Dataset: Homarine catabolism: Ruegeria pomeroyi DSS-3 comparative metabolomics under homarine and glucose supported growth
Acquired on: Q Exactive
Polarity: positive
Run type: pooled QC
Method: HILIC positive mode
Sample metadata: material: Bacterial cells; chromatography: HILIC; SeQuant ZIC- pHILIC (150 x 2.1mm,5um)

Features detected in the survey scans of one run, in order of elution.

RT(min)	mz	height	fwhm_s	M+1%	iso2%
2.23	193.1021	3.6e4	4	-	-
2.23	350.1442	3.5e4	2	-	-
2.23	105.0448	3.3e4	1	-	-
2.23	307.1383	3.2e4	2	-	-
2.23	204.1229	3.1e4	10	-	-
2.23	417.2475	3.1e4	3	42	-
2.23	183.1126	2.8e4	3	-	-
2.23	250.1282	2.5e4	5	-	-
2.23	196.1541	2.5e4	2	-	-
2.23	143.0813	2.4e4	4	-	-
2.23	203.0911	2.3e4	4	-	-
2.23	256.1388	2.2e4	3	-	-
2.23	210.0759	2.1e4	3	-	-
2.23	285.0366	1.9e4	3	-	-
2.23	269.1864	1.9e4	4	-	-
2.24	172.0966	1.3e5	3	11	-
2.24	188.1279	1.1e5	2	-	-
2.24	223.1174	6.4e4	3	-	-
2.24	450.2482	6.3e4	3	31	-
2.24	186.1123	6.1e4	3	-	-
2.24	313.1771	4.9e4	4	-	-
2.24	328.1617	4.7e4	4	-	-
2.24	205.1069	4.5e4	3	-	-
2.24	290.1214	4.3e4	2	-	-
2.24	156.1018	4.2e4	44	-	-
2.24	270.1545	3.4e4	2	-	-
2.24	158.0810	3.3e4	6	-	-
2.24	874.3469	3.2e4	6	-	-
2.24	233.1494	3.0e4	3	-	-
2.24	171.1015	2.8e4	3	-	-
2.24	237.0965	2.8e4	2	-	-
2.24	318.1534	2.4e4	3	-	-
2.24	239.1122	2.4e4	2	-	-
2.24	86.0969	2.3e4	10	-	-
2.24	219.1337	2.2e4	2	-	-
2.24	272.1701	2.1e4	2	-	-
2.24	276.1806	1.9e4	3	-	-
2.24	189.1231	6.2e4	3	-	-
2.24	191.1105	5.3e4	19	-	-
2.24	97.0764	4.1e4	20	-	-
2.24	127.0866	3.6e4	5	-	-
2.24	445.1828	3.3e4	5	-	-
2.24	259.0739	2.6e4	3	-	-
2.24	98.0604	2.6e4	21	-	-
2.24	131.1179	2.2e4	6	-	-
2.24	254.1595	2.1e4	3	-	-
2.24	88.0398	2.1e4	3	-	-
2.25	206.1386	3.6e4	6	-	-
2.25	155.0337	5.5e4	3	-	-
2.26	257.0628	3.3e4	5	-	-
2.26	315.3002	3.2e4	32	-	-
2.26	124.0869	5.8e4	11	-	-
2.26	144.0654	5.5e4	29	-	-
2.26	154.0861	5.4e4	5	-	-
2.27	69.0454	2.4e4	26	-	-
2.28	82.0657	2.6e4	9	-	-
2.28	127.0727	5.2e4	92	-	-
2.29	105.0742	1.1e5	38	-	-
2.31	100.1124	1.1e5	108	-	-
2.32	225.2071	7.6e4	52	-	-
2.32	141.1133	1.4e5	198	-	-
2.32	139.0501	4.0e4	11	-	-
2.32	147.0803	2.5e4	19	-	-
2.33	226.1282	3.4e4	6	-	-
2.33	209.1018	8.2e4	6	-	-
2.33	298.0967	6.1e4	23	-	-
2.33	128.9535	2.0e4	27	-	-
2.34	193.0945	2.7e4	16	-	-
2.36	276.1075	1.1e5	9	-	-
2.36	121.0398	3.5e4	13	-	-
2.45	139.0501	3.2e4	3	-	-
2.46	154.0497	2.2e4	11	-	-
2.49	124.0869	3.0e4	81	-	-
2.51	201.2404	1.1e5	49	-	-
2.51	96.0448	9.8e4	16	-	-
2.51	69.0454	2.5e4	11	-	-
2.55	139.0501	2.9e4	15	-	-
2.56	125.0709	3.0e4	55	-	-
2.57	89.0714	4.3e4	20	-	-
2.61	105.0742	9.3e4	21	-	-
2.67	95.0244	9.7e4	9	-	-
2.68	81.0453	8.0e4	24	10	-
2.75	139.0501	2.7e4	7	-	-
2.78	151.0913	2.3e4	21	-	-
2.89	167.0926	2.5e4	27	-	-
2.90	97.0400	6.3e4	22	-	-
2.95	105.0742	9.1e4	14	-	-
2.99	188.9575	1.0e5	35	-	-
3.01	69.0454	7.1e4	14	-	-
3.02	139.0501	2.7e4	14	-	-
3.02	168.0959	2.5e4	25	-	-
3.04	190.9571	9.3e4	36	-	-
3.05	147.9310	1.9e4	27	-	-
3.06	236.0726	2.1e4	34	-	-
3.07	175.0390	2.7e4	16	-	-
3.10	216.0662	2.4e4	19	-	-
3.11	235.0803	2.6e4	27	-	-
3.11	131.0753	7.4e4	14	-	-
3.13	257.0628	2.1e4	14	-	-
3.14	139.0501	2.9e4	25	-	-
